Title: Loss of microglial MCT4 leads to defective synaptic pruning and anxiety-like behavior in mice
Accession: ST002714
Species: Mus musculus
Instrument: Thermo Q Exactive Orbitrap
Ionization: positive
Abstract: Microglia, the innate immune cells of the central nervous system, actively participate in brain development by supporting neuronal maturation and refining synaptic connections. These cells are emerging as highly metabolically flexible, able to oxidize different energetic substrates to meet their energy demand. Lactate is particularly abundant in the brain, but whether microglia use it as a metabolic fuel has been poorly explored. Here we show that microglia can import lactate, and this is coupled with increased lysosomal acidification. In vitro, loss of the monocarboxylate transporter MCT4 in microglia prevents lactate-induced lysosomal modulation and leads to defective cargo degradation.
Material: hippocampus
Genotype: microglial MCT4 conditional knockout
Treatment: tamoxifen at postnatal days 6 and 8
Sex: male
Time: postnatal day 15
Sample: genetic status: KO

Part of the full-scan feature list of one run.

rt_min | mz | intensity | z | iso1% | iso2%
2.06 | 133.530 | 3.6e3 | - | - | -
2.06 | 80.501 | 3.0e3 | - | - | -
2.06 | 777.562 | 2.6e3 | - | - | -
2.07 | 158.154 | 8.1e4 | - | - | -
2.07 | 89.507 | 2.8e4 | - | - | -
2.07 | 267.174 | 1.1e4 | - | - | -
2.07 | 84.067 | 4.3e3 | - | - | -
2.08 | 415.212 | 2.6e5 | 1 | 24 | -
2.08 | 432.238 | 9.5e4 | 1 | 31 | -
2.08 | 437.194 | 2.2e4 | - | - | -
2.08 | 854.571 | 1.4e4 | 1 | 59 | -
2.08 | 424.778 | 2.7e3 | - | - | -
2.08 | 94.045 | 2.2e3 | - | - | -
2.08 | 787.040 | 2.2e3 | - | - | -
2.09 | 813.526 | 1.3e4 | - | - | -
2.09 | 602.273 | 7.0e3 | - | - | -
2.09 | 252.232 | 5.4e3 | - | - | -
2.09 | 424.242 | 3.9e3 | - | - | -
2.09 | 87.175 | 3.6e3 | - | - | -
2.09 | 152.047 | 3.6e3 | - | - | -
2.09 | 84.395 | 3.6e3 | - | - | -
2.09 | 256.152 | 3.6e3 | - | - | -
2.09 | 743.542 | 3.3e3 | - | - | -
2.09 | 818.569 | 3.1e3 | - | - | -
2.09 | 83.392 | 2.9e3 | - | - | -
2.09 | 81.729 | 2.8e3 | - | - | -
2.09 | 88.171 | 2.6e3 | - | - | -
2.09 | 844.585 | 2.4e3 | - | - | -
2.09 | 861.619 | 2.1e3 | - | - | -
2.09 | 172.170 | 1.1e4 | - | - | -
2.09 | 850.558 | 2.4e3 | - | - | -
2.09 | 120.026 | 2.0e3 | - | - | -
2.10 | 132.035 | 5.6e3 | - | - | -
2.10 | 343.267 | 5.0e3 | - | - | -
2.10 | 878.571 | 4.6e3 | 1 | 82 | -
2.10 | 433.725 | 3.2e3 | - | - | -
2.10 | 118.123 | 3.2e3 | - | - | -
2.11 | 154.990 | 1.3e5 | - | - | -
2.11 | 89.507 | 2.6e4 | - | - | -
2.11 | 84.058 | 2.1e4 | - | - | -
2.11 | 88.060 | 4.4e3 | - | - | -
2.11 | 90.507 | 2.9e3 | - | - | -
2.11 | 314.269 | 2.6e3 | - | - | -
2.11 | 373.296 | 2.4e3 | - | - | -
2.11 | 445.771 | 2.3e3 | - | - | -
2.11 | 129.959 | 2.2e3 | - | - | -
2.11 | 134.072 | 2.1e3 | - | - | -
2.11 | 578.273 | 2.0e3 | - | - | -
2.12 | 812.523 | 2.4e4 | - | - | -
2.12 | 268.228 | 6.4e3 | - | - | -
2.12 | 338.342 | 6.1e3 | 1 | 32 | -
2.12 | 260.168 | 5.0e3 | - | - | -
2.12 | 364.358 | 3.9e3 | - | - | -
2.12 | 374.319 | 3.4e3 | - | - | -
2.12 | 80.502 | 2.8e3 | - | - | -
2.12 | 81.521 | 2.6e3 | - | - | -
2.12 | 147.978 | 2.1e3 | - | - | -
2.12 | 87.062 | 2.0e3 | - | - | -
2.14 | 297.083 | 8.7e3 | - | - | -
2.14 | 278.248 | 4.8e3 | - | - | -
2.15 | 133.033 | 2.1e3 | - | - | -
2.15 | 252.175 | 2.0e3 | - | - | -
2.15 | 418.238 | 6.0e3 | - | - | -
2.15 | 92.732 | 2.7e3 | - | - | -
2.15 | 326.887 | 2.2e3 | - | - | -
2.16 | 299.259 | 4.4e3 | - | - | -
2.16 | 294.243 | 3.7e3 | - | - | -
2.17 | 89.507 | 1.5e4 | - | - | -
2.17 | 359.241 | 5.2e3 | - | - | -
2.17 | 343.296 | 4.0e3 | - | - | -
2.17 | 88.059 | 2.9e3 | - | - | -
2.19 | 113.071 | 5.0e4 | - | - | -
2.19 | 81.045 | 4.8e4 | - | - | -
2.19 | 79.990 | 1.5e4 | - | - | -
2.19 | 74.071 | 1.4e4 | - | - | -
2.19 | 117.066 | 1.2e4 | - | - | -
2.19 | 179.093 | 1.2e4 | - | - | -
2.19 | 75.055 | 4.9e3 | - | - | -
2.20 | 186.186 | 3.3e3 | - | - | -
2.21 | 144.982 | 4.6e5 | - | - | -
2.21 | 146.981 | 1.9e5 | - | - | -
2.21 | 84.284 | 4.7e3 | - | - | -
2.21 | 88.060 | 2.8e3 | - | - | -
2.21 | 155.155 | 2.4e3 | - | - | -
2.21 | 578.274 | 2.3e3 | - | - | -
2.21 | 319.226 | 2.0e3 | - | - | -
2.21 | 280.264 | 7.1e4 | 1 | 20 | -
2.21 | 281.190 | 9.4e3 | - | - | -
2.21 | 354.319 | 5.2e3 | - | - | -
2.21 | 263.237 | 4.6e3 | - | - | -
2.22 | 118.123 | 2.9e3 | - | - | -
2.23 | 105.042 | 1.6e5 | - | - | -
2.23 | 79.990 | 3.0e4 | - | - | -
2.23 | 122.925 | 2.4e4 | - | - | -
2.23 | 90.977 | 2.1e4 | - | - | -
2.23 | 267.173 | 1.4e4 | - | - | -
2.23 | 106.951 | 1.2e4 | - | - | -
2.23 | 144.976 | 4.4e3 | - | - | -
2.24 | 385.347 | 7.5e3 | - | - | -
2.24 | 398.327 | 5.5e3 | - | - | -
2.24 | 815.541 | 4.5e3 | - | - | -
2.24 | 757.557 | 2.2e3 | - | - | -
2.24 | 199.015 | 2.1e3 | - | - | -
2.25 | 296.259 | 6.4e4 | 1 | 17 | -
2.25 | 163.076 | 5.4e4 | - | - | -
2.25 | 140.082 | 4.0e4 | - | - | -
2.25 | 343.155 | 2.9e4 | - | - | -
2.25 | 365.137 | 2.3e4 | - | - | -
2.25 | 179.093 | 1.5e4 | - | - | -
2.25 | 200.201 | 9.5e3 | - | - | -
2.25 | 118.065 | 4.6e3 | - | - | -
2.25 | 84.731 | 3.9e3 | - | - | -
2.25 | 87.399 | 3.9e3 | - | - | -
2.25 | 523.360 | 3.6e3 | - | - | -
2.25 | 78.503 | 3.3e3 | - | - | -
2.25 | 86.951 | 3.0e3 | - | - | -
2.25 | 87.510 | 2.2e3 | - | - | -
2.26 | 146.981 | 2.4e5 | - | - | -
2.26 | 482.325 | 1.5e4 | 1 | 29 | -
2.26 | 84.058 | 1.4e4 | - | - | -
2.26 | 560.094 | 6.6e3 | - | - | -
2.26 | 541.121 | 5.6e3 | - | - | -
2.26 | 318.241 | 5.1e3 | - | - | -
2.26 | 279.232 | 4.2e3 | - | - | -
2.26 | 81.617 | 4.0e3 | - | - | -
2.26 | 215.126 | 2.5e3 | - | - | -
2.27 | 102.128 | 2.1e3 | - | - | -
2.28 | 226.217 | 1.3e4 | - | - | -
2.28 | 542.122 | 2.7e3 | - | - | -
2.29 | 578.273 | 2.1e3 | - | - | -
2.30 | 124.087 | 5.5e4 | - | - | -
2.30 | 557.095 | 4.5e4 | 1 | 45 | 35
2.30 | 79.990 | 2.9e4 | - | - | -
2.30 | 122.925 | 2.7e4 | - | - | -
2.30 | 74.071 | 2.6e4 | - | - | -
2.30 | 86.097 | 2.6e4 | - | - | -
2.30 | 536.166 | 1.9e4 | 1 | 51 | 37
2.30 | 89.507 | 1.5e4 | - | - | -
2.30 | 106.951 | 1.2e4 | - | - | -
2.30 | 152.022 | 8.1e3 | - | - | -
2.30 | 108.081 | 6.0e3 | - | - | -
2.30 | 190.912 | 5.6e3 | - | - | -
2.30 | 88.112 | 4.8e3 | - | - | -
2.30 | 519.140 | 4.3e3 | - | - | -
2.30 | 174.938 | 3.6e3 | - | - | -
2.30 | 84.731 | 3.6e3 | - | - | -
2.30 | 87.398 | 3.4e3 | - | - | -
2.30 | 90.177 | 3.3e3 | - | - | -
2.30 | 561.092 | 3.3e3 | - | - | -
2.30 | 189.053 | 3.2e3 | - | - | -
2.30 | 312.327 | 3.1e3 | - | - | -
2.30 | 118.123 | 2.9e3 | - | - | -
2.30 | 136.049 | 2.2e3 | - | - | -
2.30 | 103.006 | 2.1e3 | - | - | -
2.31 | 140.082 | 5.3e4 | - | - | -
2.31 | 179.093 | 1.7e4 | - | - | -
2.31 | 321.316 | 7.9e3 | 1 | 22 | -
2.31 | 84.284 | 4.3e3 | - | - | -
2.31 | 237.661 | 4.1e3 | - | - | -
2.31 | 120.056 | 3.9e3 | - | - | -
2.31 | 84.584 | 3.2e3 | - | - | -
2.31 | 86.950 | 2.3e3 | - | - | -
2.31 | 282.280 | 2.3e3 | - | - | -
2.31 | 728.559 | 2.1e3 | - | - | -
2.32 | 760.643 | 3.9e3 | - | - | -
2.32 | 90.177 | 3.4e3 | - | - | -
2.32 | 410.849 | 2.2e3 | - | - | -
2.33 | 111.522 | 2.1e3 | - | - | -
2.34 | 111.520 | 7.7e3 | - | - | -
2.34 | 426.823 | 2.5e3 | - | - | -
2.34 | 372.348 | 2.4e3 | - | - | -
2.35 | 155.994 | 2.5e3 | - | - | -
2.35 | 299.259 | 2.2e3 | - | - | -
2.36 | 298.274 | 2.9e4 | - | - | -
2.36 | 280.264 | 2.1e4 | - | - | -
2.36 | 81.505 | 5.1e3 | - | - | -
2.36 | 90.176 | 4.4e3 | - | - | -
2.36 | 81.617 | 3.5e3 | - | - | -
2.36 | 92.732 | 2.4e3 | - | - | -
2.37 | 84.508 | 3.7e4 | - | - | -
2.37 | 84.058 | 1.5e4 | - | - | -
2.37 | 305.269 | 1.2e4 | - | - | -
2.37 | 522.356 | 1.0e4 | - | - | -
2.37 | 322.296 | 9.5e3 | - | - | -
2.37 | 84.506 | 9.1e3 | - | - | -
2.37 | 738.508 | 8.6e3 | - | - | -
2.37 | 283.263 | 5.0e3 | - | - | -
2.37 | 261.243 | 3.7e3 | - | - | -
2.37 | 327.251 | 3.4e3 | - | - | -
2.37 | 78.503 | 3.1e3 | - | - | -
2.37 | 87.175 | 2.3e3 | - | - | -
2.37 | 788.047 | 1.9e3 | 2 | 74 | -
2.38 | 170.118 | 6.0e3 | - | - | -
2.38 | 153.091 | 4.3e3 | - | - | -
2.38 | 140.082 | 3.9e4 | - | - | -
2.38 | 179.093 | 1.8e4 | - | - | -
2.38 | 126.022 | 1.1e4 | - | - | -
2.38 | 278.248 | 6.6e3 | - | - | -
2.38 | 771.574 | 3.0e3 | - | - | -
2.38 | 135.067 | 2.2e3 | - | - | -
2.39 | 98.512 | 5.3e3 | - | - | -
2.39 | 152.047 | 3.4e3 | - | - | -
2.39 | 83.068 | 2.2e3 | - | - | -
2.41 | 105.042 | 2.3e5 | - | - | -
2.41 | 79.990 | 3.2e4 | - | - | -
2.41 | 122.925 | 2.4e4 | - | - | -
2.41 | 84.058 | 1.7e4 | - | - | -
2.41 | 172.134 | 9.5e3 | - | - | -
2.41 | 190.912 | 5.9e3 | - | - | -
2.41 | 81.988 | 3.8e3 | - | - | -
2.41 | 78.503 | 3.1e3 | - | - | -
2.41 | 189.053 | 2.8e3 | - | - | -
2.41 | 112.021 | 2.6e3 | - | - | -
2.41 | 142.123 | 2.4e3 | - | - | -
2.41 | 704.579 | 2.2e3 | - | - | -
2.41 | 133.530 | 2.2e3 | - | - | -
2.42 | 429.271 | 3.6e3 | - | - | -
2.42 | 433.767 | 2.6e3 | - | - | -
2.42 | 101.068 | 2.6e3 | - | - | -
2.42 | 787.546 | 2.0e3 | - | - | -
2.43 | 526.293 | 4.8e4 | 1 | 35 | 5
2.43 | 89.507 | 1.2e4 | - | - | -
2.43 | 739.511 | 4.5e3 | - | - | -
2.43 | 342.861 | 2.7e3 | - | - | -
2.43 | 155.994 | 2.6e3 | - | - | -
2.43 | 87.510 | 2.4e3 | - | - | -
2.43 | 170.097 | 2.3e5 | - | - | -
2.43 | 124.087 | 8.7e4 | - | - | -
2.43 | 84.508 | 4.8e4 | - | - | -
2.43 | 86.097 | 3.4e4 | - | - | -
2.43 | 84.619 | 2.4e4 | - | - | -
2.43 | 103.955 | 2.3e4 | - | - | -
2.43 | 817.559 | 1.6e4 | 1 | 36 | -
2.43 | 84.284 | 5.9e3 | - | - | -
2.43 | 105.111 | 5.4e3 | - | - | -
2.43 | 84.731 | 5.3e3 | - | - | -
2.43 | 87.399 | 5.2e3 | - | - | -
2.43 | 752.551 | 5.0e3 | - | - | -
2.43 | 796.527 | 4.4e3 | - | - | -
2.43 | 81.617 | 4.4e3 | - | - | -
2.43 | 130.050 | 3.1e3 | - | - | -
2.43 | 92.732 | 3.0e3 | - | - | -
2.43 | 87.175 | 2.9e3 | - | - | -
2.43 | 838.537 | 2.9e3 | - | - | -
2.43 | 86.951 | 2.8e3 | - | - | -
2.43 | 741.526 | 2.5e3 | - | - | -
2.43 | 146.975 | 2.5e3 | - | - | -
2.43 | 158.964 | 2.2e3 | - | - | -
2.43 | 282.280 | 2.1e3 | - | - | -
2.43 | 478.836 | 2.1e3 | - | - | -
2.44 | 296.213 | 2.1e3 | - | - | -
2.44 | 84.066 | 1.9e3 | - | - | -
2.45 | 798.542 | 3.4e4 | - | - | -
2.45 | 770.511 | 1.3e4 | 1 | 41 | -
2.45 | 849.560 | 5.6e3 | 1 | 56 | -
2.45 | 359.241 | 5.1e3 | - | - | -
2.45 | 155.155 | 3.5e3 | - | - | -
2.45 | 410.849 | 2.9e3 | - | - | -
2.45 | 426.823 | 2.7e3 | - | - | -
2.45 | 326.887 | 2.5e3 | - | - | -
2.45 | 185.115 | 2.2e3 | - | - | -
2.45 | 510.784 | 2.0e3 | - | - | -
2.45 | 89.841 | 2.0e3 | - | - | -
2.46 | 554.289 | 8.8e4 | 1 | 32 | 7
2.46 | 228.233 | 5.9e4 | 1 | 17 | -
2.46 | 209.013 | 2.0e3 | - | - | -
2.47 | 816.555 | 3.5e4 | - | - | -
2.47 | 84.058 | 1.6e4 | - | - | -
2.47 | 448.343 | 1.1e4 | 1 | 31 | -
2.47 | 330.228 | 7.4e3 | - | - | -
2.47 | 794.603 | 5.0e3 | - | - | -
2.47 | 307.212 | 4.4e3 | - | - | -
2.47 | 650.440 | 3.2e3 | - | - | -
2.47 | 383.332 | 3.2e3 | - | - | -
2.47 | 87.510 | 2.8e3 | - | - | -
2.47 | 709.548 | 2.6e3 | - | - | -
2.47 | 781.556 | 2.4e3 | - | - | -
2.47 | 179.064 | 2.1e3 | - | - | -
2.47 | 130.068 | 2.1e3 | - | - | -
2.47 | 797.530 | 2.0e3 | - | - | -
2.48 | 367.337 | 1.0e5 | 1 | 31 | 5
2.48 | 872.558 | 2.3e3 | - | - | -
2.48 | 84.066 | 2.1e3 | - | - | -
2.49 | 254.248 | 3.1e5 | 1 | 15 | -
2.49 | 79.990 | 2.4e4 | - | - | -
2.49 | 90.977 | 1.4e4 | - | - | -
2.49 | 106.951 | 8.3e3 | - | - | -
2.49 | 118.123 | 4.5e3 | - | - | -
2.49 | 120.026 | 2.8e3 | - | - | -
2.50 | 74.071 | 4.8e4 | - | - | -
2.50 | 122.925 | 2.6e4 | - | - | -
2.50 | 258.900 | 8.7e3 | - | - | -
2.50 | 242.926 | 8.1e3 | - | - | -
2.50 | 152.022 | 7.9e3 | - | - | -
2.50 | 174.128 | 4.0e3 | - | - | -
2.50 | 124.923 | 4.0e3 | - | - | -
2.50 | 686.202 | 3.6e3 | - | - | -
2.50 | 136.048 | 3.5e3 | - | - | -
2.50 | 174.938 | 2.4e3 | - | - | -
2.51 | 146.981 | 2.8e5 | - | - | -
2.51 | 110.020 | 1.4e5 | - | - | -
2.51 | 124.087 | 9.0e4 | - | - | -
2.51 | 69.045 | 4.1e4 | - | - | -
2.51 | 502.293 | 3.3e4 | 1 | 26 | 7
2.51 | 156.042 | 5.1e3 | - | - | -
2.51 | 144.989 | 4.7e3 | - | - | -
2.51 | 78.502 | 3.5e3 | - | - | -
2.51 | 86.950 | 2.8e3 | - | - | -
2.51 | 117.110 | 2.1e3 | - | - | -
2.52 | 148.087 | 3.8e3 | - | - | -
2.52 | 120.056 | 3.6e3 | - | - | -
2.52 | 414.254 | 3.0e3 | - | - | -
2.52 | 85.076 | 2.9e3 | - | - | -
2.52 | 312.327 | 2.5e3 | - | - | -
2.54 | 105.042 | 1.9e5 | - | - | -
2.54 | 530.288 | 5.4e4 | 1 | 30 | 8
2.54 | 76.039 | 2.1e4 | - | - | -
2.54 | 89.507 | 1.2e4 | - | - | -
2.54 | 778.539 | 6.9e3 | - | - | -
2.54 | 144.988 | 4.4e3 | - | - | -
2.54 | 719.579 | 2.9e3 | - | - | -
2.54 | 147.978 | 2.8e3 | - | - | -
2.54 | 379.301 | 2.7e3 | - | - | -
2.54 | 494.810 | 2.7e3 | - | - | -
2.54 | 746.514 | 2.7e3 | 1 | 62 | -
2.54 | 864.647 | 2.6e3 | - | - | -
2.54 | 81.729 | 2.6e3 | - | - | -
2.54 | 111.522 | 2.5e3 | - | - | -
2.54 | 394.243 | 2.4e3 | - | - | -
2.54 | 409.257 | 2.4e3 | - | - | -
2.54 | 397.325 | 2.3e3 | - | - | -
2.54 | 358.835 | 2.1e3 | - | - | -
2.55 | 732.555 | 4.4e5 | 1 | 44 | -
2.55 | 810.602 | 3.6e5 | 1 | 50 | -
2.55 | 146.981 | 3.6e5 | - | - | -
2.55 | 170.097 | 2.9e5 | - | - | -
2.55 | 280.264 | 2.6e5 | 1 | 19 | 2
2.55 | 758.571 | 1.7e5 | - | - | -
2.55 | 786.602 | 1.5e5 | - | - | -
2.55 | 526.293 | 1.3e5 | 1 | 28 | 4
2.55 | 114.066 | 7.9e4 | 1 | 5 | -
2.55 | 785.590 | 3.5e4 | - | - | -
2.55 | 836.615 | 3.0e4 | 1 | 44 | -
2.55 | 81.393 | 2.3e4 | - | - | -
2.55 | 84.058 | 2.0e4 | - | - | -
2.55 | 90.065 | 1.8e4 | - | - | -
2.55 | 263.237 | 1.8e4 | - | - | -
2.55 | 746.607 | 1.6e4 | - | - | -
2.55 | 799.546 | 1.5e4 | 1 | 32 | -
2.55 | 838.632 | 1.3e4 | - | - | -
2.55 | 848.558 | 9.6e3 | - | - | -
2.55 | 81.505 | 9.5e3 | - | - | -
2.55 | 105.954 | 9.1e3 | - | - | -
2.55 | 90.177 | 8.7e3 | - | - | -
2.55 | 760.514 | 8.0e3 | - | - | -
2.55 | 173.079 | 7.8e3 | - | - | -
2.55 | 684.204 | 7.6e3 | - | - | -
2.55 | 217.105 | 7.2e3 | - | - | -
2.55 | 84.731 | 6.6e3 | - | - | -
2.55 | 144.977 | 6.1e3 | - | - | -
2.55 | 780.550 | 6.0e3 | - | - | -
2.55 | 752.551 | 5.7e3 | - | - | -
2.55 | 81.392 | 5.2e3 | - | - | -
2.55 | 342.337 | 4.8e3 | - | - | -
2.55 | 760.528 | 4.0e3 | - | - | -
2.55 | 256.152 | 3.8e3 | - | - | -
2.55 | 720.555 | 3.7e3 | - | - | -
2.55 | 410.849 | 3.6e3 | - | - | -
2.55 | 233.079 | 3.5e3 | - | - | -
2.55 | 792.591 | 3.5e3 | - | - | -
2.55 | 787.546 | 3.3e3 | 2 | 74 | -
2.55 | 807.572 | 3.3e3 | - | - | -
2.55 | 132.035 | 3.3e3 | - | - | -
2.55 | 87.175 | 3.2e3 | - | - | -
2.55 | 190.144 | 3.0e3 | - | - | -
2.55 | 860.617 | 3.0e3 | - | - | -
2.55 | 87.510 | 3.0e3 | - | - | -
2.55 | 184.113 | 2.9e3 | - | - | -
2.55 | 702.543 | 2.8e3 | - | - | -
2.55 | 840.642 | 2.6e3 | - | - | -
2.55 | 795.611 | 2.5e3 | - | - | -
2.55 | 709.548 | 2.5e3 | - | - | -
2.55 | 796.620 | 2.4e3 | - | - | -
2.55 | 401.246 | 2.2e3 | - | - | -
2.55 | 86.060 | 2.1e3 | - | - | -
2.55 | 190.395 | 2.0e3 | - | - | -
2.56 | 242.248 | 2.8e4 | - | - | -
2.56 | 336.327 | 6.3e3 | - | - | -
2.56 | 737.580 | 3.3e3 | - | - | -
2.56 | 748.614 | 2.2e3 | - | - | -
2.57 | 380.339 | 3.2e3 | - | - | -
2.57 | 221.994 | 2.2e3 | - | - | -
2.58 | 397.347 | 2.0e4 | 1 | 31 | -
2.58 | 415.357 | 4.7e3 | - | - | -
2.58 | 302.306 | 2.6e3 | - | - | -
2.58 | 132.056 | 2.2e3 | - | - | -
2.59 | 379.337 | 4.9e3 | - | - | -
2.59 | 728.522 | 4.8e3 | - | - | -
2.59 | 685.204 | 3.8e3 | - | - | -
2.59 | 90.507 | 2.8e3 | - | - | -
